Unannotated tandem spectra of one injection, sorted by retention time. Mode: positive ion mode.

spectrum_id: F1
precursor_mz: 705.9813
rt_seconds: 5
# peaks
602.0281 23
644.0126 100
645.0211 8
686.9784 5
705.9833 37
$$$$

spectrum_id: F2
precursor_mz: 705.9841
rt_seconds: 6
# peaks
602.0230 25
622.0292 5
644.0103 100
645.0136 14
705.9791 30
$$$$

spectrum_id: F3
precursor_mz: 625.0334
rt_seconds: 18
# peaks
477.9897 5
540.0064 13
558.0166 4
622.0285 100
623.0311 17
$$$$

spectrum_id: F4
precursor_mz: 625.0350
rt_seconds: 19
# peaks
477.9900 5
540.0063 12
558.0179 4
622.0290 100
623.0320 18
$$$$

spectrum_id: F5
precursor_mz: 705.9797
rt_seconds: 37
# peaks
582.0153 6
602.0135 20
603.0244 5
643.9328 6
644.0116 100
645.0096 10
685.9732 6
705.9780 36
$$$$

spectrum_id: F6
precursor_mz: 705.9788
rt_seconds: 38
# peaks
84.9594 5
582.0133 12
602.0184 26
622.0226 6
644.0101 100
645.0125 12
646.0311 7
705.9817 35
$$$$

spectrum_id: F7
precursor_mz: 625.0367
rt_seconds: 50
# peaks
477.9893 4
540.0071 11
558.0153 3
622.0289 100
623.0323 18
$$$$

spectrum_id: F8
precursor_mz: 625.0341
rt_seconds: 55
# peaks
477.9895 5
540.0064 12
558.0171 4
622.0287 100
623.0316 17
$$$$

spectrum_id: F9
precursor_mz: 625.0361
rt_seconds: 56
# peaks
477.9901 5
540.0066 12
558.0177 4
622.0289 100
623.0317 17
$$$$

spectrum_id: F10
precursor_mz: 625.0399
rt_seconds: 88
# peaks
393.9720 3
477.9904 5
540.0060 12
558.0163 4
622.0285 100
623.0308 17
$$$$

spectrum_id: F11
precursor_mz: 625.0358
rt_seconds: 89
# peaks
477.9899 4
540.0063 12
558.0176 4
622.0287 100
623.0317 18
$$$$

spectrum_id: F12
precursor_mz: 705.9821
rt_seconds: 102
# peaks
602.0281 30
603.0163 8
637.9922 5
644.0111 100
645.0111 11
646.0069 8
705.9867 39
$$$$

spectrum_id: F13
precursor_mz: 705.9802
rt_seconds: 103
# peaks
582.0178 6
602.0224 25
603.0244 5
644.0120 100
645.0099 16
685.9712 5
705.9818 34
$$$$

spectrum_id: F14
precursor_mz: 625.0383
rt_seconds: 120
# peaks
477.9893 4
540.0070 12
558.0166 4
622.0294 100
623.0321 18
$$$$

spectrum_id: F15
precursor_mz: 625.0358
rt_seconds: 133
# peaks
475.9943 3
477.9902 5
540.0059 12
558.0173 4
622.0285 100
623.0318 18
$$$$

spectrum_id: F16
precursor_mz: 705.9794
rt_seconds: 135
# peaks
602.0210 19
603.0312 6
644.0089 100
645.0099 20
685.9771 6
705.9796 30
$$$$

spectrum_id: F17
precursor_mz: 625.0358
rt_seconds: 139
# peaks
477.9898 5
540.0058 13
558.0168 4
622.0288 100
623.0317 19
$$$$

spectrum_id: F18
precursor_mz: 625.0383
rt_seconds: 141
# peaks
393.9722 3
475.9936 4
477.9914 6
540.0060 14
558.0157 4
622.0289 100
623.0322 17
$$$$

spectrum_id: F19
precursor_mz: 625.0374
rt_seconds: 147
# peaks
477.9889 5
540.0061 12
558.0182 4
622.0287 100
623.0319 18
$$$$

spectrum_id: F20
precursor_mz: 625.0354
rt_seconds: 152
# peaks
477.9897 5
540.0064 13
558.0176 4
622.0288 100
623.0322 18
$$$$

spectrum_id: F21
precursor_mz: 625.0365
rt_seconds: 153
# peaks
477.9886 4
540.0069 12
558.0164 4
622.0292 100
623.0326 16
$$$$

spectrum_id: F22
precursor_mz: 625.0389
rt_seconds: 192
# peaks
477.9899 4
540.0072 12
558.0174 4
622.0286 100
623.0313 18
$$$$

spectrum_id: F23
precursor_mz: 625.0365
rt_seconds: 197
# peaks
455.9876 3
475.9943 4
477.9903 5
540.0058 12
558.0171 4
622.0290 100
623.0323 18
$$$$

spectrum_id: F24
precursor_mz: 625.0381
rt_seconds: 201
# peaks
477.9910 5
540.0063 12
558.0172 4
622.0285 100
623.0315 17
$$$$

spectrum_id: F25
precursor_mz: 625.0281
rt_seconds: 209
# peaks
477.9897 5
540.0067 12
558.0176 4
622.0286 100
623.0322 19
$$$$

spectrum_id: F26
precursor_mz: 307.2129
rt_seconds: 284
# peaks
84.9595 6
118.9971 9
121.0137 100
122.0132 14
122.9850 7
123.0078 8
137.0087 57
138.0091 5
138.9830 7
139.0219 7
144.9653 6
153.0041 42
155.0190 12
156.9928 7
162.9769 5
171.0151 32
172.0207 7
175.0029 9
178.8914 5
205.1073 6
219.0750 7
243.1014 4
$$$$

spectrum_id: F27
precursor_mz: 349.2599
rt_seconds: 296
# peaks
121.0140 100
122.0130 7
123.0062 8
137.0087 71
138.0109 9
153.0032 73
155.0205 20
171.0151 62
172.0159 12
178.8917 6
185.0968 9
205.1102 26
221.1003 11
223.1171 24
224.1209 7
239.1115 28
307.2092 8
$$$$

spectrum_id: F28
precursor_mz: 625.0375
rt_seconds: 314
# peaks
477.9897 4
540.0067 12
558.0175 4
622.0286 100
623.0324 18
$$$$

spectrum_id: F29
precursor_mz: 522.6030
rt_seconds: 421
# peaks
192.0263 5
522.5974 100
$$$$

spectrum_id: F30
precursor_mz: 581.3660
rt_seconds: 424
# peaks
578.5884 5
581.3673 100
$$$$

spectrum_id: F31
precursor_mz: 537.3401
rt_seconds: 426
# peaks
140.0638 5
537.3414 100
$$$$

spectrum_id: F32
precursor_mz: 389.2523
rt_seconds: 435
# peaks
102.0574 3
118.0861 5
173.1398 4
192.0248 4
387.2383 16
389.2518 100
$$$$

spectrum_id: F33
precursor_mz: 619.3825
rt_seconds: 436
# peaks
148.0606 5
287.9479 5
289.9462 7
291.9392 5
309.9507 4
329.9612 4
331.9553 12
349.9644 5
351.9617 9
373.9651 6
393.9713 26
395.9670 5
413.9768 13
415.9691 11
455.9857 19
457.9842 6
475.9943 23
477.9904 39
540.0073 100
541.0067 9
558.0154 29
559.0177 6
$$$$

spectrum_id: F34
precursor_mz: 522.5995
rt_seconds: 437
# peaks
102.0550 5
140.0675 10
148.0609 19
298.3476 6
453.3439 6
522.5973 100
$$$$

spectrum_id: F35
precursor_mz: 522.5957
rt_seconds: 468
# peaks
148.0602 7
489.2993 5
522.5950 100
$$$$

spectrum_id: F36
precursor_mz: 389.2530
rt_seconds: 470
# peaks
130.0491 7
142.9480 9
148.0579 5
192.0257 5
252.8818 5
350.2780 5
359.2801 5
387.2433 18
389.2513 100
$$$$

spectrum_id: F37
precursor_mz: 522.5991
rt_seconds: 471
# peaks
140.0652 5
148.0593 14
270.9276 6
298.3435 6
522.5985 100
$$$$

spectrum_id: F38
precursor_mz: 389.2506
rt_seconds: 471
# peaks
90.0539 5
118.0869 7
140.0639 6
142.9438 6
149.0235 9
192.0251 8
268.8973 5
359.2841 5
387.2385 24
389.2489 100
$$$$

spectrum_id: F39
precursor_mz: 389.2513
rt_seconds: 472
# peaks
118.0871 11
252.8802 4
341.2740 8
368.7794 5
387.2333 23
389.2509 100
$$$$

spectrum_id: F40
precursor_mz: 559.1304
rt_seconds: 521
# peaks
140.0672 3
223.0643 10
224.0635 3
225.0449 6
226.0429 5
226.0669 3
227.0388 4
228.0364 3
266.9984 3
268.9958 3
281.0526 4
283.0500 3
285.0064 6
287.0082 5
299.0620 3
300.0636 4
301.0626 6
355.0720 3
356.0763 4
357.0665 11
358.0708 5
559.1323 100
$$$$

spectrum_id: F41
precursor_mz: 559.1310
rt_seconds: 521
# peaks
73.0476 3
140.0699 2
207.0325 3
223.0640 8
224.0654 6
225.0472 7
226.0441 2
227.0487 3
266.9977 3
283.0459 4
285.0071 3
287.0074 6
299.0653 3
300.0631 4
301.0613 7
302.0612 2
355.0761 3
356.0732 5
357.0675 9
358.0665 4
373.1063 3
559.1305 100
$$$$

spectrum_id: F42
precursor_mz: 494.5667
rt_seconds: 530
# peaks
140.0675 9
184.9510 5
307.1059 5
345.3296 4
413.3225 5
437.2439 4
491.3163 15
492.3245 8
494.5667 100
$$$$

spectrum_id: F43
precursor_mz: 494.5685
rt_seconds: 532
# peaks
123.0425 4
140.0702 12
179.1057 4
184.9539 5
186.9475 5
270.3165 7
309.1244 3
321.1547 3
441.2092 5
491.3219 9
494.5672 100
$$$$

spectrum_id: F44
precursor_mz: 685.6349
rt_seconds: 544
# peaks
121.0135 46
122.0141 10
137.0090 62
138.0101 10
153.0037 53
155.0190 21
171.0143 53
172.0159 7
223.0978 9
331.3028 13
353.2859 66
354.2882 34
367.2660 8
373.2948 22
391.3079 100
392.3113 32
407.2974 8
524.4020 7
625.5758 12
643.5869 94
644.5872 34
645.5944 13
$$$$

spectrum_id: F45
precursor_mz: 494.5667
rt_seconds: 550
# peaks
123.0406 5
181.0851 5
193.0842 8
237.1125 4
270.3169 4
271.1132 4
337.1628 4
406.1804 5
491.3137 5
492.3207 5
494.5664 100
$$$$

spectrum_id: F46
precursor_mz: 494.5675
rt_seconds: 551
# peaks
121.0630 5
123.0413 10
179.0010 4
184.9526 6
197.0795 8
235.0933 5
237.1120 5
295.1533 5
491.3214 6
492.3219 7
494.5646 100
$$$$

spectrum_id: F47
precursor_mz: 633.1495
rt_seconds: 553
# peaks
140.0688 2
149.0429 2
223.0626 7
224.0642 3
225.0592 4
267.0025 2
283.0476 2
285.0106 4
286.0075 2
287.0078 5
288.0115 2
299.0696 2
300.0643 3
301.0564 3
355.0706 6
356.0722 7
357.0671 16
358.0700 3
361.0234 2
373.0983 2
431.0850 2
633.1492 100
$$$$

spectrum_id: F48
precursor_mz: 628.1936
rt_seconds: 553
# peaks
149.0461 9
167.0553 6
223.0639 49
224.0629 10
225.0428 20
267.0000 16
281.0503 19
285.0109 34
286.0101 7
297.0809 9
299.0625 38
300.0626 9
341.0179 11
355.0699 100
356.0703 41
357.0705 17
359.0294 19
360.0290 6
371.1014 22
372.1035 8
429.0853 12
430.0879 5
$$$$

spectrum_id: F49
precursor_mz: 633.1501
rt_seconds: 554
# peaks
73.0465 2
223.0640 6
224.0640 3
225.0612 4
227.0407 2
267.0008 2
268.9931 3
281.0521 4
282.0562 2
283.0501 3
285.0066 3
287.0083 3
299.0615 4
300.0605 3
301.0599 5
355.0688 7
356.0715 6
357.0673 13
358.0696 4
371.1027 2
373.1004 3
633.1492 100
$$$$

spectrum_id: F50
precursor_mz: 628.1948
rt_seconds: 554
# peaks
73.0469 7
223.0636 46
224.0650 7
225.0438 22
226.0420 5
267.0005 18
281.0510 19
285.0108 31
286.0102 9
297.0833 8
299.0613 37
300.0606 7
301.0612 6
341.0165 9
355.0692 100
356.0724 37
357.0678 17
359.0282 20
360.0308 9
371.1011 19
373.0970 6
429.0900 7
$$$$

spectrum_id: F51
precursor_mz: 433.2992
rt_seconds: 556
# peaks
164.9865 46
179.0009 100
180.0036 20
180.9802 46
182.9948 13
194.9964 87
195.9977 19
196.9771 29
197.0141 69
198.9933 17
210.9920 35
213.0083 46
214.9869 35
229.0042 34
230.0024 20
230.9921 9
247.0121 11
249.0801 17
265.0756 13
267.0919 11
283.0873 9
433.2953 21
$$$$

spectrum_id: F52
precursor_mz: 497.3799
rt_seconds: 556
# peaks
113.0602 3
123.0427 14
137.0064 6
138.0663 3
140.0674 8
181.0832 7
193.0838 4
195.0974 5
209.0791 7
235.1326 8
253.1095 6
270.3154 5
293.1709 4
295.1488 4
494.2730 4
494.5654 100
495.2441 5
495.2950 25
495.5695 41
$$$$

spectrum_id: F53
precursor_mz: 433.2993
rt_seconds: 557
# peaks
164.9848 30
179.0015 100
180.0002 23
180.9819 59
194.9953 66
195.9955 23
196.9767 36
197.0108 61
197.9757 14
198.0131 22
198.9895 27
210.9917 22
211.9920 10
213.0081 37
214.0066 17
214.9866 34
229.0014 56
230.0003 13
247.0169 12
249.0800 12
267.0905 12
433.2969 22
$$$$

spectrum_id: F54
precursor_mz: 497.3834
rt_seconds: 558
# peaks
109.1016 4
121.0136 6
121.0661 4
123.0414 9
140.0697 14
179.0734 4
181.0838 8
207.1015 5
223.0921 4
235.1256 4
251.1270 5
252.1318 4
253.1033 5
253.1365 4
270.3178 8
309.1277 4
494.5662 100
495.2255 4
495.2930 30
495.5701 59
497.3842 4
$$$$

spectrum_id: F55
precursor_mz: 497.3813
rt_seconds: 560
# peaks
121.0640 5
123.0428 12
137.0080 6
137.0575 5
140.0690 7
165.0515 4
171.0167 7
179.1047 5
205.0836 5
209.0810 5
223.0947 8
237.1140 7
253.1074 5
270.3144 8
279.1155 5
295.1508 5
494.3171 5
494.5675 100
495.2276 6
495.2917 22
495.5667 38
497.3750 13
$$$$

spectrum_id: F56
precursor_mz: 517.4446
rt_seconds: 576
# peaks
121.0140 100
137.0089 59
153.0031 36
155.0167 24
171.0134 52
223.1174 21
239.1139 19
347.1713 17
391.3011 32
475.3961 22
477.4182 20
514.4064 22
515.3557 17
515.4372 28
$$$$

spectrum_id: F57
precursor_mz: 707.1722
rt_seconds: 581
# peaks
73.0470 1
140.0672 1
223.0626 3
224.0671 2
225.0588 2
281.0497 2
283.0506 2
285.0093 2
287.0112 2
299.0644 3
300.0652 2
301.0536 1
343.0175 2
355.0700 6
356.0702 4
357.0702 6
358.0782 2
359.0228 3
360.0334 2
361.0252 5
431.0812 2
707.1685 100
$$$$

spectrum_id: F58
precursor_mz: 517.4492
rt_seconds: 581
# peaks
121.0125 54
137.0095 100
153.0039 25
164.9276 28
171.0158 52
205.1059 42
221.1048 31
223.1177 26
237.1082 22
270.3153 47
286.8423 24
298.3474 27
299.0645 28
391.3025 35
457.4032 27
475.3985 61
476.3988 25
514.4282 31
515.3549 37
$$$$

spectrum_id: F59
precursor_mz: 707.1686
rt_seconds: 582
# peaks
223.0638 4
224.0641 3
225.0589 2
281.0539 2
283.0492 2
285.0111 3
287.0094 2
299.0619 3
301.0603 3
341.0191 2
343.0195 2
355.0707 5
356.0722 6
357.0688 10
358.0677 2
359.0302 3
360.0294 2
361.0259 3
371.0995 2
373.0983 3
431.0847 3
707.1685 100
$$$$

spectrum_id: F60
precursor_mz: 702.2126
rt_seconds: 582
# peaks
73.0476 8
149.0449 10
223.0639 43
224.0648 9
225.0448 19
266.9985 15
281.0514 13
285.0109 20
297.0816 12
299.0630 46
300.0619 11
341.0178 21
355.0701 100
356.0708 35
357.0689 20
359.0291 38
360.0285 13
361.0260 9
371.1005 28
372.1026 10
429.0888 23
430.0912 10
$$$$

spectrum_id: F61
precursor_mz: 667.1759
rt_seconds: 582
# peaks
147.0654 13
149.0446 23
167.0560 14
207.0305 12
221.0856 26
225.0428 35
226.0410 11
239.0968 29
240.0946 10
281.0500 11
285.0096 34
299.0598 27
311.2935 14
341.0186 75
342.0172 14
343.0103 10
355.0698 28
356.0717 13
359.0297 100
360.0298 33
429.0895 34
430.0948 16
$$$$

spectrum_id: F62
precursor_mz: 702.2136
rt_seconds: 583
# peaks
73.0471 10
149.0452 12
223.0641 44
225.0466 14
266.9978 18
281.0523 25
285.0110 29
297.0813 11
299.0624 54
300.0619 13
301.0597 9
341.0185 24
355.0704 100
356.0703 38
357.0675 19
359.0280 36
360.0308 13
361.0272 10
371.1021 21
372.1009 10
429.0882 23
430.0903 9
$$$$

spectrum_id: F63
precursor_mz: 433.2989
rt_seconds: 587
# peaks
164.9854 35
166.9811 6
179.0013 100
180.0026 14
180.9810 37
194.9967 53
195.9996 12
196.9770 19
197.0114 49
198.9926 26
210.9911 32
213.0079 48
214.9863 32
216.9913 8
229.0025 49
230.0030 10
231.0003 7
247.0100 12
249.0781 13
267.0898 16
281.1034 7
433.2967 12
$$$$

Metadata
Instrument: maXis
Sample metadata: method: C18 positive ESI maXis; run type: blank
Project: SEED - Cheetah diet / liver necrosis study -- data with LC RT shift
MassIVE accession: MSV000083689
